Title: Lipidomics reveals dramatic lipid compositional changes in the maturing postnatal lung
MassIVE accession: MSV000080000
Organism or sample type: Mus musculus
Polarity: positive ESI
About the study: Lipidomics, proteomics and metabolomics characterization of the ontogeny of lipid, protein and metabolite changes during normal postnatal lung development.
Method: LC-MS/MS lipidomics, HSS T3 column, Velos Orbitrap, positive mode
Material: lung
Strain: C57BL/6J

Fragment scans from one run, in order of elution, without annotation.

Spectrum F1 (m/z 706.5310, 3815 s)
- 183.9577;100%
- 289.2106;6%
- 383.2614;14%
- 409.3073;8%
- 411.3379;8%
- 433.3946;21%
- 519.5306;6%
- 601.5878;16%
- 671.5480;6%
- 689.6517;22%

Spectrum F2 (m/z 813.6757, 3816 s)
- 184.0384;62%
- 185.0055;10%
- 652.6712;100%
- 653.4075;4%
- 796.8094;13%

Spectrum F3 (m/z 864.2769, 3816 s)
- 183.9516;11%
- 207.0581;12%
- 237.0446;100%
- 238.0104;31%
- 239.0508;37%
- 311.1127;12%
- 355.0089;8%
- 681.6208;24%
- 723.6407;38%
- 805.5730;98%

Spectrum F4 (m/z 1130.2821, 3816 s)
- 266.9904;26%
- 281.0484;28%
- 325.0004;16%
- 340.9359;47%
- 355.0215;100%
- 371.0359;87%
- 429.0417;60%
- 445.0484;96%
- 503.1084;16%
- 519.0582;17%

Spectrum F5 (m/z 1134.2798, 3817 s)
- 355.1601;100%
- 357.0378;95%
- 371.1258;71%
- 373.1244;69%
- 429.1492;67%
- 430.1499;63%
- 431.1618;73%
- 445.1258;73%
- 446.1284;93%
- 447.1359;78%

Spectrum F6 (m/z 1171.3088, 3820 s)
- 522.3638;15%
- 550.4264;27%
- 565.3693;23%
- 649.5883;29%
- 778.7076;17%
- 820.7683;14%
- 830.9521;21%
- 979.5210;16%
- 1112.8608;100%
- 1113.8777;66%

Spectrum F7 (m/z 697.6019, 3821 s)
- 311.2675;26%
- 312.3291;18%
- 387.2959;1%
- 411.3984;5%
- 573.5513;4%
- 661.6240;2%
- 678.7349;2%
- 679.6236;8%
- 680.6066;2%
- 697.6112;100%

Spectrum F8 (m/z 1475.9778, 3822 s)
- 602.5960;36%
- 627.7668;19%
- 720.7133;32%
- 827.7186;21%
- 850.6056;31%
- 873.6140;46%
- 874.7843;79%
- 875.5123;100%
- 876.4806;98%
- 902.6199;36%

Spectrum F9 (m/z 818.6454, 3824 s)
- 183.9923;68%
- 185.0361;17%
- 185.9946;8%
- 266.9887;8%
- 280.9537;23%
- 340.9861;5%
- 355.0140;100%
- 356.0272;8%
- 428.9954;14%
- 503.1865;15%

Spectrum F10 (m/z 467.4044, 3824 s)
- 109.1131;36%
- 123.0096;20%
- 137.0390;7%
- 165.1835;7%
- 183.0947;100%
- 184.0789;7%
- 193.0907;11%
- 211.0791;85%
- 239.2362;11%
- 449.4371;9%

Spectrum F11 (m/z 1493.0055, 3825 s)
- 734.5214;76%
- 735.7417;32%
- 749.6670;34%
- 760.6226;54%
- 761.6941;63%
- 762.7412;25%
- 877.4684;36%
- 878.4188;30%
- 895.4778;100%
- 896.4843;56%

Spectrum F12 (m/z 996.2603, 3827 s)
- 237.0038;100%
- 280.9858;5%
- 311.0302;18%
- 340.9368;6%
- 355.0427;14%
- 371.0067;9%
- 385.1371;6%
- 429.0903;12%
- 459.1304;7%
- 607.1932;6%

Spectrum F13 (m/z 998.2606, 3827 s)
- 223.0629;5%
- 237.0776;100%
- 238.0777;20%
- 239.0741;14%
- 311.0972;4%

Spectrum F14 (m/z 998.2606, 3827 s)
- 236.9975;100%
- 237.9821;38%
- 239.0641;26%
- 311.0976;16%
- 355.0432;9%
- 357.1296;7%
- 371.0989;8%
- 429.0504;6%
- 431.1014;7%
- 446.1185;6%

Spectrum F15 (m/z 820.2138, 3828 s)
- 149.0436;18%
- 184.0719;100%
- 185.0755;24%
- 186.0762;16%
- 221.0826;20%
- 239.0929;13%
- 299.0594;27%
- 355.0673;55%
- 356.0681;26%
- 357.0652;35%

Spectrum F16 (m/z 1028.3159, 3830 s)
- 163.0592;4%
- 223.0621;6%
- 237.0774;100%
- 238.0781;23%
- 239.0739;16%
- 311.0956;5%

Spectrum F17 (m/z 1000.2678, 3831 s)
- 110.9020;4%
- 149.0428;4%
- 223.0615;9%
- 224.0634;4%
- 225.0579;5%
- 237.0774;100%
- 238.0781;44%
- 239.0744;40%
- 240.0763;7%
- 361.0247;5%

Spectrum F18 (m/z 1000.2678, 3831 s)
- 237.0324;100%
- 238.0475;44%
- 239.0324;49%
- 240.0021;18%
- 311.0790;10%
- 313.1800;10%
- 355.1080;11%
- 357.0928;8%
- 373.1355;10%
- 431.2082;9%

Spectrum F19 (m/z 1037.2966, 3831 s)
- 237.0978;23%
- 386.2721;30%
- 414.4093;39%
- 415.2466;28%
- 431.2995;24%
- 817.1537;22%
- 977.8308;31%
- 989.1243;38%
- 1020.1213;100%
- 1021.0809;54%

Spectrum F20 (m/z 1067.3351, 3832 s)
- 460.2167;50%
- 730.5197;38%
- 742.6110;48%
- 796.4604;38%
- 825.6631;48%
- 883.7601;40%
- 896.2489;37%
- 979.1138;44%
- 1008.8900;54%
- 1049.0005;100%

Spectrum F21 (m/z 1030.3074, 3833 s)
- 163.0581;6%
- 223.0612;7%
- 237.0772;100%
- 238.0779;33%
- 239.0740;43%
- 240.0786;5%
- 289.8498;3%
- 311.0910;5%
- 438.7527;3%
- 462.7916;3%

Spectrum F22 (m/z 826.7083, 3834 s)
- 184.0543;92%
- 646.6735;18%
- 664.6550;6%
- 685.6715;100%
- 766.4971;4%
- 767.5946;13%
- 783.7347;9%
- 797.0005;3%
- 808.7252;83%
- 809.5927;3%

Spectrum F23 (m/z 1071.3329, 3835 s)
- 267.1700;35%
- 355.0990;61%
- 355.9942;100%
- 366.4188;33%
- 371.1002;63%
- 372.1515;95%
- 429.0749;36%
- 445.0700;62%
- 446.2678;44%
- 1053.8135;39%

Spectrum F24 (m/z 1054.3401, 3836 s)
- 355.1204;13%
- 403.3344;14%
- 429.2495;16%
- 431.2267;12%
- 495.4386;10%
- 875.1936;28%
- 977.2692;100%
- 1005.3042;13%
- 1035.9045;36%
- 1036.9547;20%

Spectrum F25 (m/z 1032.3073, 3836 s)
- 184.0723;10%
- 223.0617;13%
- 224.0620;6%
- 225.0566;8%
- 237.0773;100%
- 238.0780;49%
- 239.0740;74%
- 240.0750;23%
- 241.0707;10%
- 416.0194;5%

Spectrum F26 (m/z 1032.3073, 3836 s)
- 237.0015;4%
- 238.9955;4%
- 982.3801;10%
- 983.2405;100%
- 1032.3213;21%

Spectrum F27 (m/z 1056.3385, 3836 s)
- 237.0510;67%
- 429.2874;39%
- 445.2007;22%
- 447.9451;24%
- 610.6743;23%
- 651.2963;23%
- 979.3627;100%
- 1023.1676;20%
- 1037.7933;47%
- 1039.0165;56%

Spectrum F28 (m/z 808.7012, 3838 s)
- 184.0719;21%
- 252.2668;11%
- 264.2665;100%
- 282.2769;11%
- 630.6499;4%

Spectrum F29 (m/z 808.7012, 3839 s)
- 184.0526;4%
- 264.2272;52%
- 382.4258;3%
- 448.3653;4%
- 489.4160;4%
- 616.6818;4%
- 628.6593;100%
- 629.3894;4%
- 630.6364;16%
- 646.6298;31%

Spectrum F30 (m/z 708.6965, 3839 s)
- 184.0720;100%
- 185.0756;26%
- 186.0762;13%
- 551.3243;7%
- 607.3862;9%
- 663.4483;4%

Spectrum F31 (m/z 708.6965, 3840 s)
- 183.9850;32%
- 184.9894;11%
- 185.9921;4%
- 607.3671;5%
- 662.8011;5%
- 663.4355;100%
- 664.1975;5%
- 690.6431;6%
- 691.5762;3%
- 708.6924;7%

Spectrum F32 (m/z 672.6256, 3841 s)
- 392.4224;1%
- 654.6080;2%
- 655.5970;1%
- 672.6305;100%

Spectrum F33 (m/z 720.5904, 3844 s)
- 184.0203;100%
- 184.8838;4%
- 421.3016;12%
- 423.3264;11%
- 579.5611;3%
- 601.5331;18%
- 685.6361;5%
- 702.6554;3%
- 703.6387;22%

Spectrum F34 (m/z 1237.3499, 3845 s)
- 281.0307;19%
- 342.9461;22%
- 343.9972;16%
- 429.1079;10%
- 430.2590;33%
- 917.5298;40%
- 1188.2137;100%
- 1201.5059;17%
- 1202.3800;36%
- 1219.1810;18%

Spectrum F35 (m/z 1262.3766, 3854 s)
- 341.0935;32%
- 355.1310;82%
- 356.0949;48%
- 429.0834;100%
- 559.4000;42%
- 1168.9137;37%
- 1185.0295;77%
- 1186.3126;72%
- 1200.1404;71%
- 1245.5757;87%

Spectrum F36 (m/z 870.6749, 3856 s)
- 184.0165;100%
- 185.0016;23%
- 186.0528;7%
- 685.6189;36%
- 729.5420;6%
- 852.7961;7%

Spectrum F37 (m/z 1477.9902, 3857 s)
- 601.9487;10%
- 602.6907;26%
- 603.5463;18%
- 874.5363;26%
- 875.4987;33%
- 876.4626;100%
- 877.5099;36%
- 878.5197;21%
- 879.5774;23%
- 903.4835;12%

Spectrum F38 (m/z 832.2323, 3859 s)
- 149.0437;31%
- 221.0826;36%
- 225.0411;20%
- 239.0931;25%
- 281.0490;26%
- 285.0076;28%
- 299.0594;50%
- 355.0674;100%
- 359.0256;30%
- 415.0338;21%

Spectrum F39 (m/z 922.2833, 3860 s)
- 207.0356;9%
- 236.9651;100%
- 237.9845;34%
- 280.9340;6%
- 311.1365;12%
- 312.0464;8%
- 355.0217;13%
- 356.0218;8%
- 371.1623;10%
- 816.1387;7%

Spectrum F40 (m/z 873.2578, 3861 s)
- 184.0302;100%
- 185.0174;29%
- 599.5253;80%
- 622.1038;25%
- 687.6866;20%
- 688.6313;36%
- 731.6775;24%
- 813.7749;28%
- 814.5790;27%
- 855.7096;64%

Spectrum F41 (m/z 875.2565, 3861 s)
- 601.5441;4%
- 733.5804;91%
- 734.5465;52%
- 751.6337;8%
- 752.6041;9%
- 831.5696;100%
- 832.5386;63%

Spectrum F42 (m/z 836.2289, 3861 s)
- 149.0436;54%
- 184.0717;32%
- 221.0825;43%
- 299.0593;38%
- 301.0565;45%
- 355.0673;61%
- 356.0678;56%
- 357.0647;100%
- 358.0653;35%
- 652.5959;58%

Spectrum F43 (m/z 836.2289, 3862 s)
- 281.0076;20%
- 282.9812;20%
- 355.0215;49%
- 356.0565;53%
- 357.0523;100%
- 358.0170;38%
- 359.0073;27%
- 505.1017;15%
- 776.5627;56%
- 777.5519;27%

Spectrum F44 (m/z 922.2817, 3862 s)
- 207.0218;9%
- 236.9947;100%
- 281.0025;8%
- 311.0754;13%
- 355.0668;15%
- 371.0405;10%
- 385.1099;6%
- 429.0724;8%
- 445.1011;7%
- 903.2579;6%

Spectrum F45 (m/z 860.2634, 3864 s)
- 184.1295;50%
- 355.1508;56%
- 514.4420;24%
- 539.5779;19%
- 675.5859;30%
- 800.7217;58%
- 801.6005;100%
- 841.8170;42%
- 842.7406;76%
- 843.6726;22%

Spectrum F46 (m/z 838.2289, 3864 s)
- 146.9805;28%
- 184.0718;55%
- 223.0791;18%
- 301.0565;20%
- 357.0652;39%
- 358.0648;25%
- 359.0617;27%
- 654.6097;100%
- 655.6178;33%
- 778.6020;38%

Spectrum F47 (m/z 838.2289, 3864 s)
- 282.9670;8%
- 355.1177;8%
- 356.0344;12%
- 357.0159;31%
- 358.0048;20%
- 359.0148;22%
- 360.0228;9%
- 507.1341;6%
- 778.6400;100%
- 779.6058;62%

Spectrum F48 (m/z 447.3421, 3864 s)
- 85.1191;18%
- 99.0722;17%
- 141.0578;54%
- 149.0282;4%
- 289.0682;100%
- 307.2207;29%
- 431.0702;4%

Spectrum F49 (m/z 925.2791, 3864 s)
- 163.0600;4%
- 184.0717;7%
- 223.0620;7%
- 225.0406;3%
- 237.0773;100%
- 238.0780;45%
- 239.0737;27%
- 240.0748;8%
- 311.0965;6%
- 312.0951;4%

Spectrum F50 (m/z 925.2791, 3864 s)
- 236.9976;100%
- 237.9848;70%
- 238.9943;47%
- 311.0686;15%
- 313.1328;13%
- 355.1134;12%
- 357.1077;12%
- 818.3188;12%
- 893.6726;16%
- 906.5619;16%

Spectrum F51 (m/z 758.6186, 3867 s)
- 184.0120;41%
- 285.1855;7%
- 313.2324;14%
- 411.3269;35%
- 437.3752;21%
- 439.3857;73%
- 485.3933;33%
- 541.4160;19%
- 625.5471;33%
- 741.6249;100%

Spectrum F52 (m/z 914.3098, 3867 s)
- 556.3885;5%
- 615.5221;6%
- 616.5720;6%
- 731.7225;13%
- 851.8301;5%
- 854.6375;18%
- 855.5878;100%
- 856.5693;5%
- 895.8341;17%
- 896.7295;20%

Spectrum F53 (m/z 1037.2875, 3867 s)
- 288.2995;27%
- 386.3436;100%
- 387.2171;37%
- 414.3847;23%
- 428.2722;25%
- 429.3484;29%
- 762.5004;22%
- 816.4344;26%
- 1019.1653;31%
- 1019.8926;37%

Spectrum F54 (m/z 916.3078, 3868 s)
- 731.7904;14%
- 732.7083;13%
- 733.7108;13%
- 853.8092;20%
- 855.6400;17%
- 856.6990;88%
- 857.6525;100%
- 873.7158;9%
- 897.8108;19%
- 898.7657;32%

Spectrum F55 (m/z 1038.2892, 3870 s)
- 280.8726;37%
- 386.2102;76%
- 387.1627;66%
- 414.3495;70%
- 429.0167;44%
- 731.5319;36%
- 963.2504;100%
- 991.2117;44%
- 1012.8643;40%
- 1023.0200;53%

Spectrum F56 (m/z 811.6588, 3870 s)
- 184.0249;100%
- 392.2883;4%
- 670.6161;6%
- 751.5658;13%
- 752.5531;30%
- 793.6390;19%

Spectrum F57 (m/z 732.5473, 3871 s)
- 184.0250;100%
- 287.1837;6%
- 411.3465;28%
- 431.2981;4%
- 467.4179;10%
- 591.5200;3%
- 627.6575;4%
- 714.4292;4%
- 715.6194;15%

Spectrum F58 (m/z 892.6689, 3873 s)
- 184.0107;100%
- 637.1398;4%
- 707.6034;13%
- 708.6428;3%
- 709.6154;10%
- 751.7732;26%
- 832.5702;9%
- 833.7083;39%
- 875.0024;8%

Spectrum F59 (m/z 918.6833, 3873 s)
- 184.0294;39%
- 526.3435;47%
- 621.4358;37%
- 645.6053;55%
- 733.6705;100%
- 734.9403;42%
- 858.8911;37%
- 859.6613;62%
- 900.0845;40%
- 900.7722;48%

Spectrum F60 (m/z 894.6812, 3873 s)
- 183.9823;100%
- 184.9468;6%
- 606.4719;4%
- 638.3617;4%
- 639.0704;5%
- 709.6757;44%
- 753.7129;12%
- 835.6410;9%
- 876.8496;8%
- 878.0067;5%

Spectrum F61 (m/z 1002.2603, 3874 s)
- 237.0488;100%
- 237.9909;65%
- 239.0719;87%
- 239.9924;53%
- 241.0688;46%
- 313.0601;24%
- 314.0516;17%
- 357.1412;22%
- 460.2886;14%
- 970.3076;30%

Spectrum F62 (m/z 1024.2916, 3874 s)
- 237.0736;32%
- 417.2351;63%
- 786.8982;33%
- 889.4056;27%
- 947.3409;70%
- 964.8965;28%
- 972.4468;29%
- 1005.8868;100%
- 1007.0612;60%
- 1008.1406;34%

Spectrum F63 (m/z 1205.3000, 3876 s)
- 281.0496;47%
- 340.9742;31%
- 355.0847;60%
- 356.0878;41%
- 371.1241;42%
- 372.0630;65%
- 429.1358;100%
- 445.1172;73%
- 446.1836;86%
- 1187.1248;59%

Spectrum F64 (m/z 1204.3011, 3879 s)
- 340.8737;24%
- 355.0219;59%
- 370.9749;100%
- 429.1579;74%
- 445.1607;25%
- 503.2567;38%
- 519.1766;23%
- 551.4037;17%
- 577.1361;21%
- 1144.8647;18%

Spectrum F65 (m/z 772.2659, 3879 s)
- 149.0436;44%
- 167.0541;16%
- 184.0717;36%
- 221.0825;100%
- 225.0408;62%
- 239.0929;63%
- 281.0487;21%
- 295.1009;55%
- 299.0591;45%
- 369.1192;30%

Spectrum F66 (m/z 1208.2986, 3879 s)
- 355.1253;55%
- 587.6798;26%
- 600.5208;29%
- 604.6111;30%
- 606.5321;26%
- 834.8453;100%
- 1158.1475;27%
- 1159.3634;30%
- 1180.4633;36%
- 1191.2673;31%

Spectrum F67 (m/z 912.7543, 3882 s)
- 565.5111;41%
- 566.4778;25%
- 567.5099;23%
- 591.5795;25%
- 615.5220;43%
- 625.5159;100%
- 639.5073;93%
- 854.6431;40%
- 877.7390;32%
- 895.7233;100%

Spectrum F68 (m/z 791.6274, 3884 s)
- 184.0186;100%
- 185.0143;14%
- 606.5658;19%
- 650.5507;10%

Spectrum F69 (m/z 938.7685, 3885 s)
- 591.5966;35%
- 592.5290;35%
- 625.5295;42%
- 639.5245;33%
- 641.5727;38%
- 651.6119;40%
- 879.6178;33%
- 903.7150;76%
- 920.7635;41%
- 921.7246;100%

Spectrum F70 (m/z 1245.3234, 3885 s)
- 594.3956;78%
- 721.1030;44%
- 836.7848;100%
- 838.1969;77%
- 928.6937;66%
- 937.1111;73%
- 941.1782;49%
- 1087.1821;61%
- 1186.2175;65%
- 1226.8932;57%

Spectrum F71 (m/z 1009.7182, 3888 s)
- 627.4781;18%
- 630.6467;37%
- 647.6229;49%
- 648.6259;55%
- 663.6176;18%
- 868.7574;15%
- 975.0386;27%
- 977.6440;20%
- 991.8380;100%
- 992.7996;21%

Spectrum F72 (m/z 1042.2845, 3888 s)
- 341.1887;22%
- 428.9482;27%
- 651.5353;52%
- 697.7768;29%
- 802.6511;22%
- 965.1691;66%
- 979.3446;100%
- 983.3843;38%
- 993.1365;44%
- 1024.2272;69%

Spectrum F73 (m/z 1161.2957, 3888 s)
- 149.0429;4%
- 163.0595;8%
- 181.0690;3%
- 223.0613;8%
- 237.0774;100%
- 238.0778;24%
- 239.0741;14%
- 299.0623;3%
- 311.0943;5%

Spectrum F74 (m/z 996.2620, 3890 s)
- 237.0741;100%
- 281.0016;8%
- 311.1321;14%
- 341.0329;8%
- 355.0789;7%
- 371.1476;8%
- 429.2158;13%
- 445.1637;6%
- 459.1942;6%
- 503.0634;13%

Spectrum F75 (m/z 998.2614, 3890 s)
- 138.0086;4%
- 152.1965;4%
- 202.9628;4%
- 223.0603;5%
- 237.0773;100%
- 238.0772;20%
- 239.0735;15%
- 299.0575;5%
- 355.0655;7%
- 974.4073;4%

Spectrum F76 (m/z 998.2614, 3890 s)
- 237.0061;100%
- 238.0620;31%
- 238.9858;28%
- 311.0984;19%
- 371.1537;12%
- 429.1230;18%
- 431.0611;10%
- 445.1831;12%
- 505.0553;14%
- 535.0346;13%

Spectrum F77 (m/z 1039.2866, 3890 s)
- 315.2126;34%
- 334.2810;37%
- 386.1663;88%
- 412.1824;100%
- 415.3597;35%
- 636.4153;54%
- 854.6981;59%
- 975.9824;53%
- 1020.8873;56%
- 1021.9116;70%

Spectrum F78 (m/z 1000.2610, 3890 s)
- 111.8967;6%
- 216.1291;7%
- 225.0522;6%
- 237.0776;100%
- 238.0778;39%
- 239.0745;44%
- 286.8274;7%
- 301.0560;7%
- 407.7433;7%
- 416.4713;7%

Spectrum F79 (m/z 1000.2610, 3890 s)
- 237.0403;100%
- 238.0348;46%
- 239.0301;65%
- 240.0658;14%
- 417.2375;13%
- 607.5741;16%
- 616.6046;22%
- 760.5854;15%
- 967.3009;18%
- 982.8197;20%

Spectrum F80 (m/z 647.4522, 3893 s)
- 347.1408;7%
- 385.1875;11%
- 441.2727;100%
- 442.2061;7%
- 591.3913;30%
- 628.6340;3%
- 629.6368;3%

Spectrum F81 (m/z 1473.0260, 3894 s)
- 599.6277;48%
- 600.6365;45%
- 847.6107;14%
- 848.4631;12%
- 855.5164;35%
- 872.5867;28%
- 873.6019;79%
- 874.5944;100%
- 879.6376;55%
- 898.6294;24%

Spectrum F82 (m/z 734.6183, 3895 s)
- 183.9749;66%
- 411.2922;15%
- 437.3392;33%
- 439.3397;82%
- 489.3696;47%
- 517.3838;54%
- 545.4248;46%
- 547.4324;18%
- 699.5518;29%
- 717.5632;100%

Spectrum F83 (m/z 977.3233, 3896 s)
- 632.6727;74%
- 638.4877;43%
- 692.4363;49%
- 693.7198;41%
- 732.5349;46%
- 900.8243;43%
- 945.7061;100%
- 958.9001;90%
- 959.7842;92%
- 960.8516;47%

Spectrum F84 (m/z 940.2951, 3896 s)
- 237.0011;100%
- 238.0561;53%
- 238.9792;58%
- 239.9358;16%
- 312.0355;13%
- 313.1017;16%
- 880.7488;19%
- 881.6284;28%
- 921.8082;13%
- 922.6915;23%

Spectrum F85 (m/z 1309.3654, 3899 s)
- 341.3515;23%
- 415.0775;17%
- 416.2621;21%
- 429.1737;32%
- 503.2199;25%
- 1244.3252;28%
- 1259.6787;50%
- 1260.3737;95%
- 1261.0056;16%
- 1274.4238;100%

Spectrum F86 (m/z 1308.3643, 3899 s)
- 340.8535;7%
- 355.0575;13%
- 356.3901;6%
- 429.1190;15%
- 680.6989;7%
- 886.8092;7%
- 1257.5748;10%
- 1259.1576;100%
- 1273.4161;28%
- 1290.0144;6%

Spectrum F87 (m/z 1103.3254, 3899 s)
- 163.0596;4%
- 223.0624;7%
- 225.0418;3%
- 237.0773;100%
- 238.0779;35%
- 239.0739;21%
- 311.0953;5%

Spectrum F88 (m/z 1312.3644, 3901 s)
- 341.0754;11%
- 357.9885;6%
- 371.1883;6%
- 373.1468;7%
- 429.2792;23%
- 505.1962;25%
- 657.5797;7%
- 660.6609;8%
- 1263.2792;100%
- 1277.3042;19%

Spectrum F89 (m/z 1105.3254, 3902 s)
- 163.0597;5%
- 210.0993;4%
- 223.0630;6%
- 225.0495;5%
- 237.0774;100%
- 238.0784;45%
- 239.0741;52%
- 240.0754;14%
- 617.2711;4%
- 774.2332;4%

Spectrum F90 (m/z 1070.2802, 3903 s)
- 237.0107;100%
- 238.0806;25%
- 281.0811;14%
- 311.0521;30%
- 341.0201;7%
- 355.0731;18%
- 356.0704;8%
- 371.0803;8%
- 429.0499;8%
- 430.0977;10%

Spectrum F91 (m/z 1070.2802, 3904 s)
- 237.0005;100%
- 311.0059;16%
- 354.9464;21%
- 371.0158;13%
- 385.0233;8%
- 429.1069;15%
- 459.1747;7%
- 503.0478;7%
- 607.1282;8%
- 681.1483;7%

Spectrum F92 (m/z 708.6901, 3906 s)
- 109.1009;5%
- 184.0717;100%
- 185.0751;24%
- 186.0756;10%
- 200.1467;4%
- 263.2080;4%
- 264.2657;5%
- 407.3138;5%
- 495.2644;8%
- 551.3251;11%

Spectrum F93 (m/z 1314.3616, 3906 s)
- 504.2487;8%
- 867.5770;16%
- 1249.1328;20%
- 1265.2699;100%
- 1279.4608;62%

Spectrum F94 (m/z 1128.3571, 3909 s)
- 429.0964;36%
- 502.8874;35%
- 504.1371;46%
- 506.4883;55%
- 744.7448;40%
- 949.1888;52%
- 1050.7378;66%
- 1051.4244;100%
- 1079.2633;58%
- 1109.9750;39%

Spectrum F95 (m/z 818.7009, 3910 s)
- 124.9989;4%
- 184.0717;100%
- 185.0753;30%
- 186.0760;21%

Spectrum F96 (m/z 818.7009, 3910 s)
- 183.9992;100%
- 185.0089;36%
- 185.9814;25%
- 677.7081;9%
- 800.7216;29%

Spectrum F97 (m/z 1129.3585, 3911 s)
- 464.2059;24%
- 498.3044;31%
- 523.4531;100%
- 524.5916;12%
- 607.5144;15%
- 814.6881;16%
- 815.6979;11%
- 1070.7245;61%
- 1071.8279;42%
- 1081.3983;11%

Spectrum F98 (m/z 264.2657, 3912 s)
- 109.0250;26%
- 136.8253;31%
- 178.1941;46%
- 186.0687;23%
- 204.0351;100%
- 206.7909;23%
- 208.1036;40%
- 236.1711;23%
- 246.1791;84%
- 247.2383;58%

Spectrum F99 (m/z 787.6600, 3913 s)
- 183.9918;100%
- 392.2870;9%
- 393.2563;7%
- 395.3687;4%
- 441.4727;4%
- 489.3394;5%
- 490.4492;8%
- 600.5393;6%
- 769.6757;21%
- 770.6053;34%

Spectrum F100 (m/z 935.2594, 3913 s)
- 589.5828;59%
- 590.6160;41%
- 623.4524;55%
- 624.5038;38%
- 662.6119;32%
- 899.7026;50%
- 900.8088;90%
- 916.8766;36%
- 917.8645;100%
- 918.8214;75%
